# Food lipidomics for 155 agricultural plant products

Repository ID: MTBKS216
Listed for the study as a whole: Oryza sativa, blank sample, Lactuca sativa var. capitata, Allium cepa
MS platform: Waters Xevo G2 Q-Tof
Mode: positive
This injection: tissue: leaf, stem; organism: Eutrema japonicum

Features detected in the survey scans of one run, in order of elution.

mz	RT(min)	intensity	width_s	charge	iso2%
882.689	6.07	5.9e2	13	-	-
1463.868	6.07	5.2e2	13	-	-
672.463	6.07	5.1e2	25	-	-
1031.805	6.07	5.0e2	11	-	-
607.543	6.07	4.3e2	6	-	-
695.440	6.07	3.4e2	9	-	-
561.488	6.09	6.4e2	8	-	-
427.376	6.09	6.3e2	13	-	-
1055.831	6.09	5.0e2	11	-	-
137.109	6.09	4.6e2	9	-	-
738.513	6.09	4.4e2	7	-	-
696.465	6.09	3.8e2	7	-	-
1057.794	6.09	3.1e2	6	-	-
906.715	6.11	9.7e2	12	-	-
870.561	6.11	8.4e2	8	-	-
850.669	6.11	5.5e2	9	-	-
596.476	6.11	3.6e2	18	-	-
900.728	6.11	2.9e2	7	-	-
574.493	6.13	7.9e2	14	-	-
870.735	6.13	4.0e2	9	-	-
884.736	6.16	1.1e3	6	-	-
706.667	6.16	8.9e2	5	1	-
798.664	6.16	6.3e2	11	-	-
758.557	6.16	6.0e2	4	-	-
693.437	6.18	1.0e3	11	-	-
717.522	6.18	6.9e2	13	-	-
874.739	6.18	6.0e2	9	-	-
419.305	6.18	4.7e2	6	-	-
873.742	6.18	4.2e2	12	-	-
595.464	6.20	6.8e2	8	-	-
169.137	6.20	6.4e2	17	-	-
695.456	6.20	6.3e2	11	-	-
896.681	6.20	6.1e2	13	-	-
694.456	6.20	3.7e2	23	-	-
147.932	6.22	1.1e3	9	-	-
690.484	6.22	9.5e2	7	-	-
861.692	6.22	6.2e2	9	1	-
910.757	6.22	5.7e2	9	-	-
125.107	6.22	3.0e2	13	-	-
911.741	6.24	6.7e2	6	-	-
190.956	6.24	6.2e2	18	-	-
898.691	6.24	3.5e2	12	-	-
928.749	6.24	3.3e2	9	-	-
169.128	6.24	3.1e2	16	-	-
823.687	6.24	3.0e2	7	-	-
183.148	6.24	2.8e2	20	-	-
856.676	6.26	1.1e3	7	1	-
409.295	6.26	8.8e2	4	-	-
188.958	6.26	7.1e2	19	-	-
779.529	6.26	7.0e2	14	-	-
1074.798	6.26	5.1e2	6	-	-
896.700	6.26	4.3e2	16	-	-
170.128	6.27	8.2e2	9	-	-
924.713	6.27	8.1e2	7	-	-
462.848	6.27	5.1e2	8	-	-
392.283	6.27	4.6e2	6	-	-
1463.935	6.29	6.4e2	8	1	67
880.663	6.29	4.1e2	8	-	-
720.680	6.29	3.6e2	3	-	-
463.344	6.29	3.2e2	9	-	-
207.160	6.29	2.8e2	6	-	-
783.561	6.30	1.2e3	5	-	-
169.133	6.30	5.8e2	14	-	-
147.934	6.30	4.5e2	9	-	-
392.341	6.30	3.7e2	6	-	-
781.547	6.30	3.4e2	8	-	-
757.576	6.31	3.8e2	15	-	-
778.510	6.32	9.9e2	7	-	-
1036.782	6.32	4.6e2	3	-	-
568.429	6.32	4.6e2	3	-	-
1073.847	6.32	3.6e2	5	-	-
574.505	6.32	3.4e2	11	-	-
167.036	6.32	3.3e2	9	-	-
1100.847	6.32	2.8e2	6	-	-
573.486	6.33	1.0e3	7	-	-
693.453	6.33	6.2e2	3	-	-
1071.818	6.33	5.9e2	3	-	-
1463.972	6.33	5.2e2	3	-	-
171.146	6.33	4.1e2	3	-	-
830.668	6.33	4.0e2	5	-	-
151.120	6.33	3.0e2	7	-	-
535.419	6.33	3.0e2	5	-	-
925.703	6.34	1.1e3	3	-	-
786.599	6.34	7.9e2	4	-	-
782.578	6.35	1.2e3	5	-	-
1036.738	6.35	8.9e2	4	-	-
695.435	6.35	5.7e2	3	-	-
1072.863	6.35	4.1e2	5	-	-
858.690	6.36	7.1e2	2	-	-
884.726	6.36	5.3e2	4	-	-
1044.806	6.36	4.3e2	3	-	-
784.562	6.37	4.4e2	7	-	-
782.644	6.38	5.4e2	5	-	-
882.739	6.38	4.3e2	5	-	-
744.585	6.38	3.9e2	5	-	-
183.151	6.38	3.8e2	7	-	-
1097.846	6.38	3.6e2	5	-	-
1061.762	6.39	1.1e3	3	1	-
190.953	6.39	6.1e2	3	-	-
747.597	6.39	5.3e2	5	-	-
1098.843	6.39	4.9e2	4	-	-
713.485	6.39	4.6e2	4	-	-
1070.817	6.39	3.9e2	5	-	-
874.597	6.41	8.0e2	5	-	-
1059.802	6.41	7.5e2	4	-	-
835.230	6.41	7.1e2	4	1	-
783.623	6.41	3.6e2	3	-	-
757.543	6.41	3.5e2	5	-	-
1058.831	6.41	1.3e3	3	-	-
711.467	6.41	1.1e3	7	-	-
752.725	6.41	8.4e2	6	-	-
588.568	6.41	4.6e2	3	-	-
1085.863	6.41	4.0e2	3	-	-
535.435	6.41	3.6e2	6	-	-
597.476	6.42	3.6e2	3	-	-
163.133	6.42	3.3e2	1	-	-
1062.731	6.42	4.9e2	2	-	-
868.654	6.42	3.6e2	5	-	-
249.187	6.42	3.0e2	1	-	-
696.676	6.43	1.1e3	3	-	-
724.689	6.43	7.4e2	3	-	-
785.584	6.43	5.1e2	2	-	-
716.660	6.43	5.0e2	6	-	-
715.413	6.43	3.4e2	1	-	-
892.530	6.43	3.2e2	8	-	-
715.518	6.43	7.1e2	3	-	-
183.148	6.43	4.3e2	5	-	-
125.106	6.43	3.5e2	8	-	-
427.378	6.43	3.2e2	3	-	-
717.650	6.43	3.2e2	3	-	-
716.526	6.44	7.2e2	4	-	-
692.521	6.44	4.8e2	2	-	-
827.772	6.44	2.8e2	3	-	-
693.444	6.44	1.1e3	4	1	-
671.464	6.44	8.8e2	6	-	-
784.590	6.44	8.7e2	3	-	-
712.465	6.44	8.1e2	1	-	-
1441.933	6.44	3.8e2	2	-	-
869.686	6.44	3.5e2	2	-	-
635.399	6.44	3.4e2	2	-	-
697.484	6.45	5.7e2	2	-	-
752.736	6.45	5.4e2	4	-	-
697.458	6.45	4.5e2	2	-	-
784.653	6.45	3.9e2	3	-	-
836.663	6.45	3.6e2	4	-	-
588.557	6.45	3.5e2	4	-	-
719.462	6.45	3.1e2	4	-	-
925.718	6.45	3.1e2	4	-	-
938.717	6.45	2.9e2	4	-	-
190.957	6.45	8.0e2	3	-	-
555.446	6.45	7.5e2	12	-	-
924.700	6.45	4.7e2	4	-	-
296.328	6.45	4.5e2	3	-	-
725.671	6.45	3.7e2	2	-	-
1459.969	6.45	3.6e2	7	-	-
569.431	6.45	3.2e2	3	-	-
1419.954	6.45	8.4e2	1	-	-
269.232	6.45	7.6e2	2	-	-
834.679	6.45	7.1e2	3	-	-
713.498	6.45	5.9e2	7	-	-
695.459	6.45	5.2e2	5	-	-
392.289	6.45	4.5e2	5	-	-
1442.923	6.45	4.0e2	5	-	-
874.605	6.45	4.0e2	2	-	-
1438.911	6.45	3.2e2	2	-	-
574.501	6.45	2.8e2	4	-	-
706.579	6.46	7.0e2	3	-	-
156.141	6.46	3.3e2	3	-	-
188.958	6.46	9.8e2	2	-	-
868.678	6.46	7.0e2	6	-	-
149.020	6.46	4.9e2	1	-	-
581.437	6.46	3.6e2	2	-	-
1441.876	6.46	3.0e2	1	-	-
463.358	6.47	3.8e2	7	-	-
1050.810	6.47	3.7e2	3	-	-
895.543	6.47	3.4e2	2	-	-
392.852	6.47	3.0e2	3	-	-
151.123	6.47	4.0e2	8	-	-
894.563	6.47	3.8e2	3	-	-
128.108	6.47	3.5e2	3	-	-
301.217	6.47	2.9e2	4	-	-
689.505	6.48	1.1e3	3	-	-
573.484	6.48	1.1e3	5	-	-
149.024	6.48	7.3e2	11	-	-
1420.934	6.48	6.9e2	2	-	-
169.136	6.48	6.0e2	3	-	-
392.281	6.48	4.2e2	2	-	-
781.617	6.48	3.6e2	3	-	-
383.359	6.48	3.0e2	2	-	-
912.735	6.48	2.9e2	2	-	-
716.516	6.48	9.6e2	2	-	-
780.546	6.48	8.9e2	2	-	-
147.931	6.48	8.5e2	10	-	-
1461.967	6.48	8.1e2	4	-	-
169.131	6.48	5.1e2	3	-	-
672.452	6.48	3.8e2	2	-	-
155.117	6.48	3.5e2	3	-	-
1443.916	6.48	3.0e2	8	-	-
783.564	6.49	6.8e2	4	-	-
858.690	6.49	6.1e2	5	-	-
